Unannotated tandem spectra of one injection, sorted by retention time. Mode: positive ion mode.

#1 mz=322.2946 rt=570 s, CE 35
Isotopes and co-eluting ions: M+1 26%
M/Z  intensity
266.258  10
268.172  100
274.870  27
275.826  32
276.998  18
279.965  55
280.932  56
282.030  22
304.024  12
305.067  16

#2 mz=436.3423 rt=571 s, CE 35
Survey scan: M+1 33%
M/Z  intensity
149.021  2
390.974  100
392.048  9

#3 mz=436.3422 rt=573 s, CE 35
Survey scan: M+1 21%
M/Z  intensity
149.066  3
390.947  100
391.983  9

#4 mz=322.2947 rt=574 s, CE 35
M/Z  intensity
268.182  100
275.137  20
276.068  50
276.958  24
279.936  67
281.006  49
281.916  20
302.969  30
303.958  41
305.073  44

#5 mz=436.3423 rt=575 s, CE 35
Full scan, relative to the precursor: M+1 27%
M/Z  intensity
390.982  100
391.950  25

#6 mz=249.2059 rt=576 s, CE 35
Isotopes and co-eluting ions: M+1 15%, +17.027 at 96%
M/Z  intensity
101.037  5
114.957  31
116.109  4
117.095  10
172.999  100
174.045  11
175.064  7
230.861  5

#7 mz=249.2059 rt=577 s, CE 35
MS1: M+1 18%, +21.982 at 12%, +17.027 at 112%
M/Z  intensity
100.996  6
114.963  35
116.058  4
117.040  13
172.990  100
173.943  10
175.068  8
230.972  6

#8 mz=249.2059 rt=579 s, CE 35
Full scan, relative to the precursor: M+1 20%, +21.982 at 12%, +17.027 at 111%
M/Z  intensity
101.095  9
114.968  38
116.038  4
117.105  13
172.977  100
174.037  14
175.026  7
208.842  2
230.996  5

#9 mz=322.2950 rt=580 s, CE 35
M/Z  intensity
268.137  100
275.044  30
276.011  83
276.957  30
279.851  44
280.861  51
281.939  48
302.873  32
303.806  25
304.961  21

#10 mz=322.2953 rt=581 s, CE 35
M/Z  intensity
268.166  100
275.157  31
275.995  50
277.078  28
279.997  66
280.881  44
281.971  41
303.934  25
305.041  26
305.988  21

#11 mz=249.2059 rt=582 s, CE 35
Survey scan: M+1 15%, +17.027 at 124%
M/Z  intensity
101.011  6
114.987  34
116.045  3
117.079  15
132.942  2
173.032  100
174.038  12
175.032  9
230.960  4

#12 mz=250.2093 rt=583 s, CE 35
M/Z  intensity
100.959  7
114.983  36
116.157  3
116.958  13
172.983  100
174.033  10
175.002  7
209.005  2
231.032  5

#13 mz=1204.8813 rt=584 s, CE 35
M/Z  intensity
860.148  100
1158.917  71

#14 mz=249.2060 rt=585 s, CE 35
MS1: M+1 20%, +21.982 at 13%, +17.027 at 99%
M/Z  intensity
101.056  6
114.935  28
115.938  2
116.974  12
173.035  100
174.058  13
175.132  7
230.985  4

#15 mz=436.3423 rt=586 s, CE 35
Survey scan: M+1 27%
M/Z  intensity
391.007  100
392.010  23

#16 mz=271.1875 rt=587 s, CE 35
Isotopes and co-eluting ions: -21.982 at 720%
M/Z  intensity
207.062  9
224.120  15
225.120  36
228.902  58
229.885  45
230.971  100
247.931  9
252.095  12
253.092  71
255.181  19

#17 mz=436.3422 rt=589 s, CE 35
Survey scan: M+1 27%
M/Z  intensity
390.979  100
391.985  22

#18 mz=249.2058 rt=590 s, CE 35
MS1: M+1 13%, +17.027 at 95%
M/Z  intensity
101.090  7
115.006  35
116.062  3
117.007  14
172.977  100
174.004  8
174.904  8
231.002  5

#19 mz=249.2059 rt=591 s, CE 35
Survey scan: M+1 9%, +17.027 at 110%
M/Z  intensity
100.942  6
114.925  33
115.944  3
117.029  12
133.035  2
172.993  100
174.053  12
175.005  8
231.058  6
232.935  2

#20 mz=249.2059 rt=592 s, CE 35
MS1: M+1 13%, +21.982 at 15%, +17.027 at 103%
M/Z  intensity
101.039  5
115.069  31
117.003  14
132.990  2
172.989  100
173.998  10
174.928  6
230.927  4

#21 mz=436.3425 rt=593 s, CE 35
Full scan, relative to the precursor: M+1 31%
M/Z  intensity
390.935  100
392.056  21

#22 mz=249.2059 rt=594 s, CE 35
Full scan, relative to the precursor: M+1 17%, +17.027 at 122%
M/Z  intensity
101.097  6
114.985  34
116.058  3
117.098  12
133.005  2
173.010  100
173.968  13
174.967  7
231.037  5

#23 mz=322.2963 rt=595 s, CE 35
M/Z  intensity
268.242  100
275.043  41
275.992  71
276.974  42
279.896  58
280.929  55
282.017  51
303.049  34
304.003  48
305.033  46

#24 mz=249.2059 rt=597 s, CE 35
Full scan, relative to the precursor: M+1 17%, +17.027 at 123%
M/Z  intensity
101.107  8
114.956  32
115.950  3
117.089  13
172.993  100
174.039  11
174.991  8
208.994  3
231.093  4
233.018  2

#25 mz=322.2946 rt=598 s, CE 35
M/Z  intensity
268.112  100
274.999  15
275.837  48
276.977  21
279.935  43
280.946  35
281.860  26
293.694  19
303.911  12
304.989  19

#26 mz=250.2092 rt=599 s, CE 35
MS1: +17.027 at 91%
M/Z  intensity
101.071  7
117.033  12
133.168  3
172.962  100
174.002  10
175.053  7
231.015  4

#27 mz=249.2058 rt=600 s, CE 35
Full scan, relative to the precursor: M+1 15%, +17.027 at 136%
M/Z  intensity
101.006  5
114.932  33
115.997  4
116.987  13
172.992  100
174.070  13
175.048  7
230.980  7

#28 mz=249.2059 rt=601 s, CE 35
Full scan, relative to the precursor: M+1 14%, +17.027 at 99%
M/Z  intensity
100.972  7
114.922  30
116.983  12
172.989  100
174.057  10
175.050  6
230.972  5

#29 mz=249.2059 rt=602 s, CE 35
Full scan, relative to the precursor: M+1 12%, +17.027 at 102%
M/Z  intensity
100.946  5
114.980  34
117.040  12
173.035  100
174.055  12
174.987  6
230.948  5

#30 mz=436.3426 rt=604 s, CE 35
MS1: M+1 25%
M/Z  intensity
390.941  100
391.947  22

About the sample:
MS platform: LTQ-FT (Thermo Fisher Scientific)
Sample: blank or medium control
Dataset: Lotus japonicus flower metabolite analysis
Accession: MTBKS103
